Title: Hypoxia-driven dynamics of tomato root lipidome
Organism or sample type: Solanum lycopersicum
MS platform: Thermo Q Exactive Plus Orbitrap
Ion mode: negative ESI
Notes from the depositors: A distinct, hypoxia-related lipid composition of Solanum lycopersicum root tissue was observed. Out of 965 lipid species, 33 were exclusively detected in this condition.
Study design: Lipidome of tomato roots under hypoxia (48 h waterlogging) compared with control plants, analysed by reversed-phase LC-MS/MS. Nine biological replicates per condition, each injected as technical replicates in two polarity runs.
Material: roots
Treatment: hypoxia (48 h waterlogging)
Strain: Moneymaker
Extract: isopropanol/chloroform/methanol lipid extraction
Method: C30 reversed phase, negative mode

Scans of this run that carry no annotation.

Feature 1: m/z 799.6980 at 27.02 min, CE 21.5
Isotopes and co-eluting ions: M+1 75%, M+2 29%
57.037,1 260.242,1 489.426,1 708.504,1 755.707,5 799.698,100

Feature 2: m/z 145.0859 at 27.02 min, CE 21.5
70.988,5 70.992,7 83.049,17 99.080,10 99.924,4 100.932,38 101.059,19 101.932,6 115.919,100 116.919,10 116.927,3 118.873,2 145.086,15

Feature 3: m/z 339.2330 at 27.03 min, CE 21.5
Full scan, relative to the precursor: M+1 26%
163.111,4 339.233,100

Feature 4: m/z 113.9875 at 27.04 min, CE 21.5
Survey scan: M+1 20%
57.033,3 68.994,100 69.998,79 97.930,4 113.987,16

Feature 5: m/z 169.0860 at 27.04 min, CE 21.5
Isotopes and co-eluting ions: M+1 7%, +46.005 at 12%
55.017,3 56.930,3 70.877,6 70.881,13 71.049,9 97.064,5 106.060,3 123.080,5 125.060,7 125.096,100 134.864,9 141.090,3 169.086,41

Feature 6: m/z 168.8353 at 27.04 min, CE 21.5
71.012,2 71.049,6 97.065,4 123.891,2 125.059,4 125.096,66 134.864,3 141.090,2 168.835,100

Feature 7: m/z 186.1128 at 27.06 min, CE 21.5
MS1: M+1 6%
57.974,4 97.064,2 105.019,2 112.984,3 125.096,66 127.888,9 139.879,2 139.888,9 141.904,8 142.095,3 142.122,2 142.897,24 143.071,3 158.892,52 171.987,2 186.113,100

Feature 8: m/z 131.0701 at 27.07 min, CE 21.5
85.064,37 87.043,100 99.924,38 113.023,29 113.925,54 131.070,67

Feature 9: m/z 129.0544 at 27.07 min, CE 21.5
61.987,52 69.946,27 72.879,30 78.980,27 84.983,73 85.028,100 101.023,60 129.054,77

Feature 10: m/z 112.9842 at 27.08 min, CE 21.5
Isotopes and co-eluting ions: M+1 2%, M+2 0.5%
68.994,100 69.044,6 112.984,9

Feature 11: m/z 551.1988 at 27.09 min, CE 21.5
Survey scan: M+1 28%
68.994,11 112.984,100

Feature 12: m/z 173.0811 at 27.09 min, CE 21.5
57.033,2 59.012,7 99.925,3 100.931,3 111.080,65 112.083,4 112.984,6 115.920,3 116.927,4 127.112,4 129.055,3 129.091,8 129.878,36 145.034,3 155.071,3 155.885,5 173.081,100

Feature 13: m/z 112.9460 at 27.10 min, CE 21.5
68.994,100

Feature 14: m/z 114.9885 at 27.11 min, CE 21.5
61.986,6 68.994,100 71.049,8 75.017,6 79.995,7 97.930,21 99.924,93 114.989,12

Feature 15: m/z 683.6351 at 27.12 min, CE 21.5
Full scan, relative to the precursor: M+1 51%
75.957,1 75.962,6 639.542,1 639.644,5 683.635,100

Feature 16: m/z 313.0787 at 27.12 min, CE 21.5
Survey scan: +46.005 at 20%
75.007,38 91.021,100 255.232,4 297.047,5

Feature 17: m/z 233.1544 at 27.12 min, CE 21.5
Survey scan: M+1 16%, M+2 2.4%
83.049,1 112.984,1 116.919,1 138.998,3 144.951,1 150.048,1 157.884,1 159.064,2 159.893,1 188.941,4 189.941,1 200.939,3 201.939,2 233.153,100

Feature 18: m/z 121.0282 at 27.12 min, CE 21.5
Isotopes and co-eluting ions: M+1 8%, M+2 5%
58.686,2 70.849,14 94.028,4 95.412,3 121.028,100

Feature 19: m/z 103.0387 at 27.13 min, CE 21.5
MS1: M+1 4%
57.033,100 59.012,7 59.049,24 61.987,9 103.039,39

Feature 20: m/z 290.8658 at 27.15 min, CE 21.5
51.994,3 67.091,3 68.090,3 112.984,7 164.888,10 258.876,100 258.899,2

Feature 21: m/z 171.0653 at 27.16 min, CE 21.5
69.920,85 74.960,11 109.065,11 112.984,23 127.075,100 127.111,8 171.065,58

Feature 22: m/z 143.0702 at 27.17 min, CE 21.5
68.984,27 68.988,100 82.944,4 113.925,11

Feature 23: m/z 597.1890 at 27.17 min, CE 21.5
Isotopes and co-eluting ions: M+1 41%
80.915,4 83.052,5 100.932,24 112.984,11 115.919,53 158.974,100 231.152,5

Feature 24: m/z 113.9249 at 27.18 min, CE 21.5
57.033,2 59.049,4 68.994,100 69.998,77 97.930,2 113.925,26

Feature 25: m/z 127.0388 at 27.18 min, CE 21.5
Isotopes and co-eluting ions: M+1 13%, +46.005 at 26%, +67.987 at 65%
62.916,32 72.987,29 76.920,31 83.049,100 127.039,97

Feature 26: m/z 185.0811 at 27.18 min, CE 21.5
70.985,24 70.990,10 94.902,5 97.065,9 107.115,5 114.018,4 125.096,25 138.889,20 139.888,4 140.899,60 141.055,5 141.091,62 141.903,8 145.029,5 156.894,100 185.081,55

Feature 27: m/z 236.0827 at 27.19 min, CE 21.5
60.036,10 70.911,11 70.917,59 70.920,20 87.895,9 91.930,20 103.919,50 145.930,20 146.937,10 160.885,12 162.892,13 174.008,18 176.024,87 178.040,100 190.928,20 203.864,18 203.941,28 204.940,33

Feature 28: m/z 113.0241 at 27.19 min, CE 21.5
68.994,100

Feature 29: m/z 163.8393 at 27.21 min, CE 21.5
74.066,3 92.065,3 119.048,4 120.044,6 163.839,100

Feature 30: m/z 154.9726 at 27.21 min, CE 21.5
58.990,12 60.986,28 68.994,20 83.049,4 101.036,2 110.983,3 111.044,3 111.080,6 112.984,100 154.973,2

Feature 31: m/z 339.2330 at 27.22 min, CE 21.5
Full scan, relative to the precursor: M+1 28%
163.112,4 339.233,100

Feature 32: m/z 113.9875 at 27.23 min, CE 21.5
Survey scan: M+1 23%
59.049,6 68.994,100 69.998,93 97.930,4 113.988,19

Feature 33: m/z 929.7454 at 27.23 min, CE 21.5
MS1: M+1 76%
188.947,100 235.223,78 535.236,89 626.013,83 668.723,96

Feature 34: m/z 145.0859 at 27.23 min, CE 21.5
83.049,16 99.080,9 99.924,5 100.932,36 101.059,19 101.932,3 115.919,100 116.919,9 116.927,5 145.085,13

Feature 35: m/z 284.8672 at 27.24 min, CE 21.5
52.936,3 59.012,3 112.984,6 158.890,14 161.045,3 223.027,5 252.851,6 252.877,100

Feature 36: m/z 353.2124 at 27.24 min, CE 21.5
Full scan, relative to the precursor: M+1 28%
69.992,2 106.955,2 123.894,2 170.038,2 353.212,100

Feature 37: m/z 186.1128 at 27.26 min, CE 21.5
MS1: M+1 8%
57.974,2 61.987,2 70.973,11 99.924,2 115.919,3 125.096,61 139.888,4 141.903,3 142.897,23 143.071,4 158.892,40 186.113,100

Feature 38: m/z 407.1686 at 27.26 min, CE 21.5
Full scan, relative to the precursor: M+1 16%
56.954,4 68.994,9 70.339,40 73.172,4 83.700,4 112.984,100 131.624,4 143.544,4

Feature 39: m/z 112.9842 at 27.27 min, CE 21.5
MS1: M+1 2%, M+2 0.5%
68.994,100 112.984,10

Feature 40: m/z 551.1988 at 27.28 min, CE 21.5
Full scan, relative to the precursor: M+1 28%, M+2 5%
68.994,11 112.984,100

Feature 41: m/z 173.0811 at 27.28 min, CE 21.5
59.012,9 78.953,4 111.080,57 112.084,4 112.984,5 127.112,3 128.880,6 129.055,3 129.091,5 129.878,37 155.034,3 156.894,5 173.081,100

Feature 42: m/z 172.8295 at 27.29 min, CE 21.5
59.012,4 71.074,8 71.078,3 78.953,2 90.027,2 100.943,2 111.080,45 112.984,6 127.112,2 129.055,4 129.091,3 129.878,9 156.894,5 172.830,100

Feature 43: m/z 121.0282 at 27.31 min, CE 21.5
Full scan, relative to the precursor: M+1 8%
94.028,6 99.983,2 121.028,100

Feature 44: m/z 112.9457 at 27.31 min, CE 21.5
68.994,100

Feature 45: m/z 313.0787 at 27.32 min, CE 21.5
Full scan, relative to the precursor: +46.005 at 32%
59.998,4 67.032,4 75.007,100 91.021,72 134.839,4 163.840,7 255.232,17 297.049,5

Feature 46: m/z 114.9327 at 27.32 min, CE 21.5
68.994,77 70.063,22 70.067,16 71.048,6 97.930,12 99.924,50 114.933,100

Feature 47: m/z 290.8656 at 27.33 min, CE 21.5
112.984,6 134.036,2 164.889,10 258.847,3 258.876,100 258.904,2 290.866,3

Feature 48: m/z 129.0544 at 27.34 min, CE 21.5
66.929,15 70.054,100 70.058,52 85.028,86 101.023,26 102.985,15

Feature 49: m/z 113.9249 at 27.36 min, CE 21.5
57.033,3 59.049,4 68.994,100 69.998,88 97.930,5 113.925,25

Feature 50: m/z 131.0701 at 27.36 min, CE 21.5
68.984,41 68.988,100 85.064,17 87.044,49 99.924,9 113.925,21 131.070,37

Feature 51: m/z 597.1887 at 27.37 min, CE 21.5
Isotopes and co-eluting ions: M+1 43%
91.128,4 100.932,15 112.984,14 115.919,43 158.974,100 240.948,4 276.786,4

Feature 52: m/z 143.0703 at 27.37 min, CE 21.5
50.895,31 70.877,78 70.881,100 113.925,83 143.070,43

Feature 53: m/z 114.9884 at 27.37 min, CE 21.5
51.046,5 68.994,100 69.998,5 71.012,9 80.992,4 97.930,13 99.924,76 114.989,7

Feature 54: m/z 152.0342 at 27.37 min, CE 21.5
59.050,4 79.942,4 91.930,5 104.853,3 108.044,5 152.034,100

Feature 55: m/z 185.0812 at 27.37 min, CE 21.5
52.041,4 79.091,4 80.952,4 91.029,5 123.080,11 125.096,22 138.889,10 140.899,52 141.091,52 141.904,7 156.894,100 185.081,53

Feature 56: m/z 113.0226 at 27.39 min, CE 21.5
68.994,100

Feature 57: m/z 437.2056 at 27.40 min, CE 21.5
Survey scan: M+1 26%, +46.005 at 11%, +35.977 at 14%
68.994,8 70.987,23 112.984,100 277.215,5 340.740,4

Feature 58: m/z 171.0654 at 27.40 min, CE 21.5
76.956,24 109.064,15 112.984,57 127.075,100 127.111,9 134.865,10 136.862,12 171.065,54

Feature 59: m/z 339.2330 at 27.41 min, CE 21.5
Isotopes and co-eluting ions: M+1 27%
163.111,4 339.233,100

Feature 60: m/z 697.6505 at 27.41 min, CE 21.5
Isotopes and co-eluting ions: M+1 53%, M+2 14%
70.897,1 653.661,5 697.651,100
